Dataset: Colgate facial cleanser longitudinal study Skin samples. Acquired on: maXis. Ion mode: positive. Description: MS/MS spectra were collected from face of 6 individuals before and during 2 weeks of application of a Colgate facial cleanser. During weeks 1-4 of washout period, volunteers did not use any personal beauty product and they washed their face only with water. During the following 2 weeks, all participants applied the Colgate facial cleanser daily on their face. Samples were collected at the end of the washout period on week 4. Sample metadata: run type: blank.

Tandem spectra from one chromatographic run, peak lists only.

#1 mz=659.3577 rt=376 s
> (99.0440 268)
> (121.0962 245)
> (147.1187 248)
> (177.0776 298)
> (188.1530 228)
> (227.1286 275)
> (287.1328 228)
> (293.1761 351)
> (317.1682 314)
> (365.1380 999)
> (365.2617 814)
> (453.3275 251)
> (619.4046 251)
> (639.4135 258)
> (639.4713 258)
> (657.3805 612)
> (657.4370 341)
> (659.3539 394)

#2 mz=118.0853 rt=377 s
> (118.0486 102)
> (118.0847 999)
> (118.1685 26)
> (118.1866 32)

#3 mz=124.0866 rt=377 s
> (123.0930 103)
> (123.9641 123)
> (124.0209 90)
> (124.0888 999)

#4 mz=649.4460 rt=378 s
> (133.0872 246)
> (145.1104 106)
> (161.1156 98)
> (177.1117 127)
> (184.0720 999)
> (210.1592 117)
> (219.1724 96)
> (231.0674 112)
> (233.1201 99)
> (235.1168 117)
> (258.1439 137)
> (279.1902 127)
> (291.1663 118)
> (338.1151 141)
> (338.1309 121)
> (347.2226 117)
> (413.3197 105)
> (647.3869 230)

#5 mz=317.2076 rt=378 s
> (95.0795 30)
> (149.0014 11)
> (149.0501 68)
> (151.0983 44)
> (175.8852 14)
> (177.1227 53)
> (183.1729 37)
> (191.0988 47)
> (193.1525 40)
> (261.0723 35)
> (277.0436 37)
> (277.1368 38)
> (299.2438 37)
> (315.1830 107)
> (317.2064 999)

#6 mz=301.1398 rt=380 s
> (97.0984 848)
> (103.0754 687)
> (124.0112 752)
> (155.0911 634)
> (158.1584 999)
> (167.1068 870)
> (242.2758 365)
> (258.2896 795)
> (261.1898 387)
> (265.2500 376)
> (273.1755 193)
> (283.1725 451)
> (283.2603 537)
> (285.1969 183)

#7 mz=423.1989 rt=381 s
> (111.0465 45)
> (151.1537 37)
> (164.1044 39)
> (165.0883 35)
> (169.1199 42)
> (177.0531 41)
> (177.0828 40)
> (182.1189 46)
> (208.1797 54)
> (256.1752 36)
> (297.1785 49)
> (297.2505 44)
> (336.1924 50)
> (367.1326 72)
> (367.1554 40)
> (379.2983 42)
> (421.2958 143)
> (423.1987 999)

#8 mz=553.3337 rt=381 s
> (89.0595 46)
> (95.0451 52)
> (108.0922 52)
> (163.0723 61)
> (215.1412 44)
> (238.1089 44)
> (245.0475 51)
> (252.1277 45)
> (301.1302 65)
> (343.2434 57)
> (366.1315 50)
> (366.2310 45)
> (394.2243 65)
> (409.2184 51)
> (491.3467 57)
> (551.3206 86)
> (551.3588 55)
> (553.3314 999)

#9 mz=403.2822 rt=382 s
> (97.0651 78)
> (100.1136 85)
> (149.0577 46)
> (170.0222 67)
> (187.0208 175)
> (215.0208 103)
> (225.0785 79)
> (232.1093 42)
> (263.2443 37)
> (271.0786 102)
> (291.2028 48)
> (299.1523 57)
> (323.1253 59)
> (378.6900 74)
> (387.2268 55)
> (387.2650 78)
> (401.1763 62)
> (403.2830 999)

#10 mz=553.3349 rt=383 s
> (83.0484 268)
> (191.1028 185)
> (249.1113 215)
> (274.1879 241)
> (291.1045 321)
> (317.0802 199)
> (321.1303 228)
> (325.2287 245)
> (378.2792 205)
> (383.2369 192)
> (395.2187 185)
> (511.3344 189)
> (513.3779 212)
> (517.3172 218)
> (537.2800 202)
> (550.3778 202)
> (551.3130 268)
> (553.3320 999)

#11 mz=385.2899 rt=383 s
> (82.9419 43)
> (177.0208 39)
> (179.0689 49)
> (219.0841 23)
> (235.2029 22)
> (259.0862 36)
> (272.2620 40)
> (275.0213 46)
> (303.1882 47)
> (329.2360 34)
> (353.0044 26)
> (359.2010 51)
> (363.2427 30)
> (365.3126 23)
> (367.1466 28)
> (368.3475 26)
> (383.1783 24)
> (385.2915 999)

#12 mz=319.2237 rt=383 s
> (106.0768 11)
> (133.0793 14)
> (135.1056 12)
> (149.1383 6)
> (150.1386 16)
> (170.1150 15)
> (185.0179 10)
> (197.1356 12)
> (239.1058 10)
> (249.1926 22)
> (257.2026 16)
> (259.1602 12)
> (297.0629 15)
> (317.1347 12)
> (317.2094 176)
> (319.2221 999)

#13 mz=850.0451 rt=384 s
> (154.9981 82)
> (177.9838 80)
> (184.0755 85)
> (269.1371 88)
> (298.9272 115)
> (299.9354 216)
> (320.9194 118)
> (461.9905 73)
> (505.3229 81)
> (635.9802 90)
> (675.9833 128)
> (676.0286 79)
> (695.9940 72)
> (807.9961 999)
> (808.9964 306)
> (832.5238 96)
> (847.4850 121)
> (850.0463 370)

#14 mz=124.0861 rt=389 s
> (123.0893 141)
> (124.0365 151)
> (124.0858 999)

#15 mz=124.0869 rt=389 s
> (113.1593 36)
> (124.0859 999)

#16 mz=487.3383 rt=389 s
> (127.1094 68)
> (167.1021 93)
> (179.1063 97)
> (187.1093 68)
> (232.0796 84)
> (232.1339 60)
> (252.1260 79)
> (257.1510 62)
> (266.0122 65)
> (267.1278 60)
> (281.1920 63)
> (319.2265 67)
> (324.1288 106)
> (329.2018 78)
> (426.2194 63)
> (467.3635 62)
> (485.3229 118)
> (487.3381 999)

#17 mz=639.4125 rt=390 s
> (104.1150 143)
> (175.0774 141)
> (229.1915 122)
> (259.1314 104)
> (259.1688 125)
> (295.1885 105)
> (301.1961 107)
> (364.2451 109)
> (416.2897 109)
> (417.2867 114)
> (448.2913 125)
> (449.3304 110)
> (599.3505 105)
> (619.4433 117)
> (623.3992 126)
> (636.3884 146)
> (637.3968 238)
> (639.4202 999)

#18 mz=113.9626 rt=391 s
> (113.9643 999)
> (114.0943 700)
> (114.2800 134)

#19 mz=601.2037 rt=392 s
> (109.0648 36)
> (125.0957 27)
> (177.1000 28)
> (189.0147 32)
> (233.0807 124)
> (234.0867 26)
> (307.1203 27)
> (327.1100 24)
> (343.2213 24)
> (355.2374 24)
> (365.1380 22)
> (381.0884 112)
> (382.0887 39)
> (391.2848 27)
> (409.1466 26)
> (421.2529 24)
> (445.2887 25)
> (601.2042 999)

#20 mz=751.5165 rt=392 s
> (119.0933 38)
> (123.1206 29)
> (125.0966 32)
> (191.0735 29)
> (249.1450 31)
> (254.1459 37)
> (276.1981 34)
> (321.2072 47)
> (362.1751 37)
> (410.2211 32)
> (421.2937 39)
> (523.3850 30)
> (552.2994 32)
> (632.3251 32)
> (748.5601 36)
> (749.4520 212)
> (749.5300 31)
> (751.5157 999)

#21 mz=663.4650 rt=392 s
> (161.1023 75)
> (184.0762 53)
> (206.1106 43)
> (238.0947 43)
> (247.1286 53)
> (273.1550 45)
> (279.1995 53)
> (280.1786 49)
> (326.1968 53)
> (337.2135 44)
> (365.1277 90)
> (365.2295 46)
> (459.3464 55)
> (631.4503 49)
> (661.3431 44)
> (661.3841 49)
> (661.4252 71)
> (663.4647 999)

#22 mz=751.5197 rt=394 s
> (140.0797 15)
> (153.0913 15)
> (165.0848 13)
> (197.1165 13)
> (247.1621 11)
> (275.1990 12)
> (291.2086 12)
> (337.1017 11)
> (385.1709 11)
> (387.1790 12)
> (408.3038 13)
> (513.3691 13)
> (631.2761 11)
> (747.5746 15)
> (748.4296 11)
> (749.4321 121)
> (749.7977 13)
> (751.5186 999)

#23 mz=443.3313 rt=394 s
> (99.0863 75)
> (133.0814 113)
> (153.1333 93)
> (158.0930 62)
> (187.1472 81)
> (212.1576 65)
> (265.2520 79)
> (290.1589 63)
> (315.1954 73)
> (331.1376 66)
> (335.2778 90)
> (359.0190 64)
> (395.3262 85)
> (400.2504 78)
> (409.3388 67)
> (425.3263 142)
> (441.3150 63)
> (443.3373 999)

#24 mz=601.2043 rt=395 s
> (133.0864 14)
> (171.0444 9)
> (177.1077 12)
> (193.0922 10)
> (204.1212 10)
> (233.0780 113)
> (291.1504 8)
> (381.0940 68)
> (382.0980 26)
> (415.2473 9)
> (421.1307 10)
> (479.1709 49)
> (480.1765 18)
> (598.3743 8)
> (598.4658 8)
> (599.3413 16)
> (599.3986 19)
> (601.2038 999)

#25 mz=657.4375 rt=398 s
> (109.1022 479)
> (133.0830 874)
> (170.0031 437)
> (177.1112 697)
> (201.1279 505)
> (229.1556 624)
> (327.2095 468)
> (387.2223 562)
> (449.2970 448)
> (451.3198 484)
> (457.2533 437)
> (467.3289 432)
> (621.4227 999)
> (639.4316 958)
> (640.4164 916)
> (654.4020 494)
> (655.3442 505)
> (657.4343 900)

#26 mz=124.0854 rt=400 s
> (113.9663 153)
> (124.0857 999)

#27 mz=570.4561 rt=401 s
> (81.0710 94)
> (111.1189 88)
> (131.0648 85)
> (133.0869 85)
> (159.1142 89)
> (177.1056 106)
> (179.1011 95)
> (202.1357 85)
> (207.1392 103)
> (227.1223 171)
> (270.1378 88)
> (281.1585 88)
> (317.1780 94)
> (375.2944 86)
> (509.3083 106)
> (553.4257 377)
> (568.3190 92)
> (570.4508 999)

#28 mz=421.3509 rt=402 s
> (89.0590 195)
> (97.0661 172)
> (109.0675 208)
> (127.1440 243)
> (167.1098 178)
> (187.1097 165)
> (194.0863 182)
> (221.1293 214)
> (239.1505 324)
> (240.1445 295)
> (249.1865 149)
> (251.1781 182)
> (294.0925 162)
> (301.1663 133)
> (333.2993 211)
> (385.3194 126)
> (419.2724 513)
> (421.3470 999)

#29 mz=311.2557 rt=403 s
> (87.0406 47)
> (107.0471 25)
> (107.0839 43)
> (161.1288 41)
> (165.1286 35)
> (181.0544 22)
> (181.0798 36)
> (199.1630 41)
> (202.2269 13)
> (291.2581 33)
> (293.1770 23)
> (293.2019 28)
> (293.2471 106)
> (294.2166 25)
> (295.2313 36)
> (311.2543 999)

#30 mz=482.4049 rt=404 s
> (82.0716 184)
> (89.0582 164)
> (119.0867 164)
> (133.0942 161)
> (158.9632 170)
> (167.0300 195)
> (168.0633 192)
> (193.9596 164)
> (219.0990 178)
> (238.0891 173)
> (265.1522 226)
> (283.1688 501)
> (284.1684 170)
> (291.1588 164)
> (341.2926 184)
> (465.3801 999)
> (466.3823 175)
> (482.4092 812)
